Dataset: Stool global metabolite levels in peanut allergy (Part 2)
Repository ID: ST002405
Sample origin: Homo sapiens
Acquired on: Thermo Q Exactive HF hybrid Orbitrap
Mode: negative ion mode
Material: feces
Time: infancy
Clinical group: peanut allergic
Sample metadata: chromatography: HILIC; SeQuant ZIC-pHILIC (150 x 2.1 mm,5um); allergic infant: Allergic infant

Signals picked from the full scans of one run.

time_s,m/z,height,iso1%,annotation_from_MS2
743,99.0077,1.6e6,-,
743,101.0234,1.2e6,-,
743,317.0486,6.1e5,-,
743,85.0283,4.4e5,-,
744,117.0420,1.5e6,11,
744,103.0390,1.5e6,-,
744,146.6068,6.1e5,-,
744,147.4531,6.0e5,-,
746,147.0615,5.1e6,6,
746,337.0229,1.1e6,-,
750,146.9975,3.4e6,-,
750,147.0620,3.2e6,9,
752,177.0398,3.6e6,-,
752,147.0609,2.9e6,-,
752,112.9848,3.9e5,-,
755,146.9975,1.5e6,-,
756,253.0498,4.8e5,-,
757,399.0462,3.6e5,13,
759,173.0086,1.5e6,4,
761,190.0715,4.6e5,-,
764,145.0135,1.2e7,3,
764,101.0234,2.0e6,2,
766,175.0242,1.5e6,3,
773,179.0014,1.7e6,2,
778,103.0026,2.0e7,3,
788,163.0241,1.4e6,2,
791,193.0349,1.9e6,3,
792,133.0133,2.4e7,4,
792,115.0027,6.6e5,2,
805,129.9992,8.2e5,-,
805,355.0883,5.0e5,7,
806,353.0728,1.3e6,7,
809,179.0556,4.5e6,4,
809,261.0076,9.6e5,5,
810,217.1191,5.5e5,6,
812,245.1256,1.8e6,5,C9H17N4O4-
813,185.0087,1.4e6,3,
816,306.0832,5.4e5,8,
820,223.0457,4.9e5,5,
826,317.1469,2.2e6,8,C12H21N4O6-
830,130.0865,7.7e5,3,
831,421.0664,2.2e6,-,
835,87.0441,3.7e5,-,
840,341.1090,5.6e5,9,
845,275.0888,1.3e6,5,
857,203.1034,5.8e5,4,
866,168.9806,5.2e5,2,
889,259.0130,1.6e6,4,
889,246.0619,4.9e5,6,
890,276.0726,1.0e6,6,
890,88.9870,9.2e5,1,
892,852.3000,2.7e6,29,C32H54NO25-
893,221.0301,2.3e6,5,
897,138.9698,2.3e6,1,
897,318.9977,1.3e6,4,
899,96.9590,1.5e7,0,
899,194.9270,3.6e6,-,
899,118.9412,3.5e5,-,
904,173.0086,1.1e6,4,
906,191.0192,1.9e7,7,
912,205.0350,2.4e6,-,
916,175.0656,3.8e5,9,
919,175.0242,4.0e7,7,
919,157.0135,2.3e6,3,
923,175.0665,3.7e5,-,
942,96.9686,4.1e5,-,
945,129.1025,4.2e5,-,
1018,136.0759,3.1e6,-,
1025,180.0872,3.8e5,-,
1137,110.0713,1.1e6,2,
1158,145.0974,3.9e6,4,
1158,146.9651,6.4e5,-,
1222,173.1038,1.9e6,4,
1222,183.1122,4.1e5,-,
1580,144.9746,2.7e6,1,
1580,166.9567,1.2e6,-,
1581,100.9845,5.0e6,-,
1581,122.9666,9.9e5,-,
1581,162.9594,5.0e5,-,
1585,184.9674,5.7e5,-,
1586,188.9388,7.5e5,-,
1586,228.9316,4.1e5,-,
1659,118.9567,5.3e5,-,
1663,182.9307,1.2e6,-,
1663,220.8869,9.8e5,-,
1664,72.9686,1.5e6,-,
1664,154.9147,1.1e6,-,
1664,138.9406,7.7e5,6,
1665,160.9486,1.2e7,1,
1665,116.9585,1.1e7,-,
1665,198.9048,3.6e6,1,
1665,236.8610,2.0e6,2,
1665,260.9056,1.1e6,-,
1665,118.9567,6.7e5,-,
1668,139.9746,4.1e6,-,
1668,95.9846,2.4e6,-,
1669,72.9686,1.5e6,-,
1669,298.8614,3.9e5,2,
